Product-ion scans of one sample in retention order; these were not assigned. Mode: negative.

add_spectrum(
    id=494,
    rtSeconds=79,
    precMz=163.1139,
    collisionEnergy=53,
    x=np.array([51.1752, 55.1347, 59.5789, 80.3131, 90.8553, 119.0516, 131.1478, 137.5660]),
    intensity=np.array([201, 204, 222, 236, 247, 999, 251, 276])
)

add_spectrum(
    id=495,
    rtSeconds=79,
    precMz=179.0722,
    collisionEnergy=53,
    x=np.array([53.2314, 119.0515, 135.0832, 179.0728]),
    intensity=np.array([116, 999, 772, 471])
)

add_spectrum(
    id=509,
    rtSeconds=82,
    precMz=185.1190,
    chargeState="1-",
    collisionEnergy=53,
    x=np.array([56.3758, 61.8089, 72.9935, 97.8077, 115.5697, 167.1094, 185.1190]),
    intensity=np.array([194, 210, 297, 265, 250, 863, 999])
)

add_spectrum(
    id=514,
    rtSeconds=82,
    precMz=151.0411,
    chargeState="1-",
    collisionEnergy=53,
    x=np.array([91.9756, 107.0515, 151.0412]),
    intensity=np.array([40, 999, 220])
)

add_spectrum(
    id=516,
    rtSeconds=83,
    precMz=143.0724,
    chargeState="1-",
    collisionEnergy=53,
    x=np.array([78.0628, 95.0512, 97.0667, 99.0461, 99.0828, 143.0724]),
    intensity=np.array([45, 51, 91, 80, 52, 999])
)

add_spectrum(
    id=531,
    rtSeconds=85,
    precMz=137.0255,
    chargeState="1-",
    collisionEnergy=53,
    x=np.array([65.0397, 93.0355, 137.0257]),
    intensity=np.array([75, 999, 176])
)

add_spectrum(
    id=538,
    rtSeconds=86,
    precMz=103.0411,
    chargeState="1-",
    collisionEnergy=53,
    x=np.array([57.0345, 58.0378]),
    intensity=np.array([304, 999])
)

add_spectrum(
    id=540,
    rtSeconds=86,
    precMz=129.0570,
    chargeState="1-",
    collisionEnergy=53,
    x=np.array([67.0227, 68.2630, 71.3871, 72.5522]),
    intensity=np.array([998, 955, 999, 958])
)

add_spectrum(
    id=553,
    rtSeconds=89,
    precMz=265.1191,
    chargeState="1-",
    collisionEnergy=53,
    x=np.array([66.0350, 79.9577, 94.0308, 95.9532, 96.9612]),
    intensity=np.array([45, 227, 96, 60, 999])
)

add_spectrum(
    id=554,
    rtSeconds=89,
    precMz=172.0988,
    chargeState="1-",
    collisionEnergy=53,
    x=np.array([52.1668, 76.6269, 97.6353, 130.0887]),
    intensity=np.array([415, 438, 514, 999])
)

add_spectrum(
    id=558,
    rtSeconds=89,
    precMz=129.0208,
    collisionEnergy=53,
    x=np.array([85.0301, 101.0255, 129.0207]),
    intensity=np.array([999, 423, 524])
)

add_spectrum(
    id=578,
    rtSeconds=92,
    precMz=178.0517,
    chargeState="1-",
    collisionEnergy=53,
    x=np.array([132.0469, 134.0626, 178.0520]),
    intensity=np.array([51, 999, 986])
)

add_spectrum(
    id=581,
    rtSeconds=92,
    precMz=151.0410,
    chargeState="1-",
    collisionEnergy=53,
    x=np.array([83.0101, 92.0224, 92.0280, 93.0310, 95.0148, 96.0182, 108.0231, 109.0264, 124.0137, 136.0180, 137.0213]),
    intensity=np.array([44, 63, 124, 391, 178, 324, 155, 429, 47, 136, 999])
)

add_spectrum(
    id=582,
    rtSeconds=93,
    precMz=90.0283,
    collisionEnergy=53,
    x=np.array([72.0172, 88.0126, 90.0283]),
    intensity=np.array([29, 17, 999])
)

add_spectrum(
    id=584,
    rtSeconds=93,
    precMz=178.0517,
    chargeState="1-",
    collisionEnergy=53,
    x=np.array([79.9576, 91.9738, 133.0503, 134.0625, 135.0659]),
    intensity=np.array([93, 53, 61, 162, 999])
)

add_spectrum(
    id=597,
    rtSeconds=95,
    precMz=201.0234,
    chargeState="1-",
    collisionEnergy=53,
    x=np.array([79.9577, 106.0437, 121.0674, 201.0236]),
    intensity=np.array([361, 257, 999, 480])
)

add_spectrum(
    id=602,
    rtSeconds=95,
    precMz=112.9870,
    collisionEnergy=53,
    x=np.array([68.9958, 112.9872]),
    intensity=np.array([999, 43])
)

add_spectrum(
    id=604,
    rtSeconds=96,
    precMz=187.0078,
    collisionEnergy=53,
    x=np.array([79.9577, 107.0516, 115.0222, 123.0466, 187.0079]),
    intensity=np.array([231, 999, 166, 41, 247])
)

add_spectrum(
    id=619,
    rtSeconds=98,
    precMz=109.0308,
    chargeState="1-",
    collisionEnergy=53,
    x=np.array([52.7701, 77.3089, 77.3274, 88.6052, 99.8218, 101.9953, 109.0310]),
    intensity=np.array([99, 117, 120, 121, 124, 136, 999])
)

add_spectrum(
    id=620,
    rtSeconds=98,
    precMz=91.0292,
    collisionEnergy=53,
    x=np.array([72.1048, 73.0182, 89.0136, 91.0294]),
    intensity=np.array([10, 13, 22, 999])
)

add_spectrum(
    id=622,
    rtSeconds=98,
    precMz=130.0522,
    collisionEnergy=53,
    x=np.array([58.0297, 74.0250, 86.0618, 88.0411, 130.0523]),
    intensity=np.array([100, 999, 79, 298, 180])
)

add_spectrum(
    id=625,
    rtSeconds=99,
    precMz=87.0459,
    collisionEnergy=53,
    x=np.array([69.0346, 87.0458]),
    intensity=np.array([97, 999])
)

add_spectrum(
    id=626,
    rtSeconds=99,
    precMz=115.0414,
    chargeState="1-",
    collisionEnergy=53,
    x=np.array([71.0504, 84.9961, 87.0458, 91.9739, 115.0416]),
    intensity=np.array([120, 79, 155, 125, 999])
)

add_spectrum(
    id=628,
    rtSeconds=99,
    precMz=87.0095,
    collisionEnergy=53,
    x=np.array([59.0137, 69.0347, 87.0093]),
    intensity=np.array([68, 999, 503])
)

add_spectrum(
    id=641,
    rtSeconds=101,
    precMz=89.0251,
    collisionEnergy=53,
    x=np.array([71.0140, 87.0094, 89.0251]),
    intensity=np.array([20, 19, 999])
)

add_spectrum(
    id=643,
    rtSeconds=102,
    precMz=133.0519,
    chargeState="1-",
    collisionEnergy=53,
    x=np.array([72.9934, 75.0091, 133.0520]),
    intensity=np.array([777, 513, 999])
)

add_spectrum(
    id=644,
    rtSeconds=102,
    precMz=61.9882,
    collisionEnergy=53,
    x=np.array([61.9883]),
    intensity=np.array([999])
)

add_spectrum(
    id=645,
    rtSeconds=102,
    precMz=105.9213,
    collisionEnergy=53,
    x=np.array([51.4853, 75.5160, 75.6218, 91.9760, 105.9215]),
    intensity=np.array([12, 12, 12, 12, 999])
)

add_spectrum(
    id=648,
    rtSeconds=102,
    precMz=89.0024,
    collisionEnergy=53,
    x=np.array([71.0139, 87.0094]),
    intensity=np.array([999, 629])
)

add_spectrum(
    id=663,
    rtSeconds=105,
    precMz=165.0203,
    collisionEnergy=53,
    x=np.array([54.2862, 60.4729, 62.8536, 68.5560, 75.7727, 106.2803, 121.1247]),
    intensity=np.array([775, 871, 719, 884, 855, 999, 881])
)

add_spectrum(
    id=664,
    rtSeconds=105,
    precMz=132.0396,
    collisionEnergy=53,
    x=np.array([50.2010, 56.4095, 63.0031, 91.9744, 119.7420]),
    intensity=np.array([688, 677, 708, 728, 999])
)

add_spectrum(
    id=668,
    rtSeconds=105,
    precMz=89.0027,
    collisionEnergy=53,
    x=np.array([71.0139, 72.9931, 87.0093]),
    intensity=np.array([999, 223, 904])
)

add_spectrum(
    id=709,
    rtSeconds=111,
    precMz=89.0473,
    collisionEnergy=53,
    x=np.array([71.0140, 87.0092]),
    intensity=np.array([999, 542])
)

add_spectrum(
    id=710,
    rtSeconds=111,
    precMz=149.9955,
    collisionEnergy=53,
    x=np.array([76.3820, 86.8079, 91.3035, 92.7284, 93.7006, 104.2680, 117.4013, 149.9962]),
    intensity=np.array([659, 640, 574, 545, 565, 603, 668, 999])
)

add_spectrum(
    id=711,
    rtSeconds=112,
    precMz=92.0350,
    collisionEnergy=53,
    x=np.array([65.3607, 75.0399, 75.6644, 77.6914, 83.2358, 92.0354]),
    intensity=np.array([132, 132, 130, 154, 155, 999])
)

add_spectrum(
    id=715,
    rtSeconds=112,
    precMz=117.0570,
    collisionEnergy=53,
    x=np.array([59.0135, 71.0503, 91.9751, 99.9269, 117.0572]),
    intensity=np.array([231, 999, 370, 843, 951])
)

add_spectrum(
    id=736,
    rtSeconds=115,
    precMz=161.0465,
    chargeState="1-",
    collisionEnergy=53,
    x=np.array([73.0297, 82.8903, 87.0094, 91.9764, 161.0453]),
    intensity=np.array([91, 97, 999, 114, 213])
)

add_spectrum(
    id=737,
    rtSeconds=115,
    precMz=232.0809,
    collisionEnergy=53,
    x=np.array([74.0249, 75.0282, 91.9759, 147.0664, 152.0446, 232.0820]),
    intensity=np.array([999, 178, 69, 53, 131, 167])
)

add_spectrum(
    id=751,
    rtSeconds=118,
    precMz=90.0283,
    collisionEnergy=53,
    x=np.array([56.9950, 68.8893, 72.0172, 78.9767, 88.0126, 90.0285]),
    intensity=np.array([5, 6, 32, 7, 18, 999])
)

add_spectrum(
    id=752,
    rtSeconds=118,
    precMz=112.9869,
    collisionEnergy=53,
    x=np.array([66.2910, 67.0457, 68.9958, 69.2564]),
    intensity=np.array([52, 59, 999, 47])
)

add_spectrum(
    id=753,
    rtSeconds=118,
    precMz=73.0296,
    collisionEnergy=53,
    x=np.array([55.0187, 73.0297]),
    intensity=np.array([161, 999])
)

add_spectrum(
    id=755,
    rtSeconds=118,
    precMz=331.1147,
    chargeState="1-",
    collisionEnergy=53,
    x=np.array([52.0590, 89.0249, 91.9763, 167.8755]),
    intensity=np.array([93, 999, 203, 126])
)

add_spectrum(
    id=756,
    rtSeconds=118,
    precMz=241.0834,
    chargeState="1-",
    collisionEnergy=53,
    x=np.array([82.9403, 91.9609, 114.9577, 136.0449, 161.0235, 241.0834]),
    intensity=np.array([118, 118, 148, 131, 401, 999])
)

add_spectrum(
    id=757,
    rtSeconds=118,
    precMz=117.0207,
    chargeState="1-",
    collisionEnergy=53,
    x=np.array([56.0221, 72.0791, 73.0298, 74.0331, 85.9364, 91.9752]),
    intensity=np.array([113, 58, 356, 999, 55, 86])
)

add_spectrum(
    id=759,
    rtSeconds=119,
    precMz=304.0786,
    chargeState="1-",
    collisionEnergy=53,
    x=np.array([61.9882, 64.2984, 64.4605, 72.0222, 73.2171, 97.4067, 154.2309, 166.4777, 201.3527]),
    intensity=np.array([999, 402, 444, 443, 525, 491, 475, 475, 559])
)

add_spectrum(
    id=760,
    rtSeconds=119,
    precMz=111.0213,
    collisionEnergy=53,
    x=np.array([50.6980, 99.2646, 111.0213]),
    intensity=np.array([34, 40, 999])
)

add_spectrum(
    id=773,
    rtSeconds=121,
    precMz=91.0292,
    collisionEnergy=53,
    x=np.array([51.2061, 74.7428, 91.0293]),
    intensity=np.array([31, 38, 999])
)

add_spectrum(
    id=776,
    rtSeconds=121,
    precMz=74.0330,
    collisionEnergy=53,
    x=np.array([56.0220, 74.0330]),
    intensity=np.array([125, 999])
)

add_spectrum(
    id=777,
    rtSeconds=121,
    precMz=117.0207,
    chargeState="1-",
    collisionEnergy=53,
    x=np.array([73.0298, 75.0338, 91.9732, 101.0143]),
    intensity=np.array([999, 793, 94, 199])
)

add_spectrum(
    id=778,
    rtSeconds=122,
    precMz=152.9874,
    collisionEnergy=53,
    x=np.array([79.9577, 80.9657, 91.9777, 96.1091, 96.9612, 109.0307, 152.9875]),
    intensity=np.array([999, 411, 43, 40, 368, 54, 390])
)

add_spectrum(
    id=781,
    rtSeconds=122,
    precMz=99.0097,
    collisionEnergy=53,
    x=np.array([51.9186, 54.0579, 55.0187, 58.9952, 83.0887, 90.9553, 99.0096]),
    intensity=np.array([106, 120, 576, 116, 129, 140, 999])
)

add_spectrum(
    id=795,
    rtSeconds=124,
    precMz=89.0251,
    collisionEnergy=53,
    x=np.array([71.0138, 87.0094, 89.0251]),
    intensity=np.array([29, 20, 999])
)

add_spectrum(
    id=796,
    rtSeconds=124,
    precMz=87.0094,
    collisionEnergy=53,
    x=np.array([53.0699, 54.3655, 55.1006, 56.7582, 57.1406, 74.5697, 76.4808, 77.9132, 81.7847, 82.7781, 87.0094]),
    intensity=np.array([190, 180, 195, 198, 202, 195, 225, 220, 227, 214, 999])
)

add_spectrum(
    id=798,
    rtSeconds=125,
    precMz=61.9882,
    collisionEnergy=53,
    x=np.array([61.9883]),
    intensity=np.array([999])
)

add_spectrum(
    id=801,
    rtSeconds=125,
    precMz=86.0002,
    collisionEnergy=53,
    x=np.array([57.8851, 60.3994, 72.5586, 86.0001]),
    intensity=np.array([164, 126, 164, 999])
)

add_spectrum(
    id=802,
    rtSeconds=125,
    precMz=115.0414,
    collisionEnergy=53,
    x=np.array([52.8152, 53.3299, 73.6393, 93.2735]),
    intensity=np.array([799, 750, 938, 999])
)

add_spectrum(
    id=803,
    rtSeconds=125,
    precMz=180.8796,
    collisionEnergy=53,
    x=np.array([57.9756, 59.9714, 116.9358, 162.0690, 180.8798]),
    intensity=np.array([999, 63, 86, 50, 134])
)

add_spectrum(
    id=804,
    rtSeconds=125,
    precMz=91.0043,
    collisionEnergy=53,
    x=np.array([57.5159, 66.1793, 66.7278]),
    intensity=np.array([999, 899, 954])
)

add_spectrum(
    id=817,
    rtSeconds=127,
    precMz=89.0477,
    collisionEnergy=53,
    x=np.array([71.0139, 72.9932, 87.0094]),
    intensity=np.array([999, 190, 495])
)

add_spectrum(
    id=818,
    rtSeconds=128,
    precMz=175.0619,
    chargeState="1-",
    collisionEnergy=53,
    x=np.array([60.7526, 63.8707, 64.7559, 67.3056, 81.8297, 113.5442, 115.0412, 131.7903]),
    intensity=np.array([756, 768, 821, 711, 768, 999, 937, 908])
)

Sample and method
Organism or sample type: Rattus norvegicus
Acquired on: Thermo Q Exactive Orbitrap
Run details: health: control (group housed); treatment: fluoxetine; material: serum; time: 3 weeks treatment; dose: 15 mg/kg/day; group: Control
Dataset: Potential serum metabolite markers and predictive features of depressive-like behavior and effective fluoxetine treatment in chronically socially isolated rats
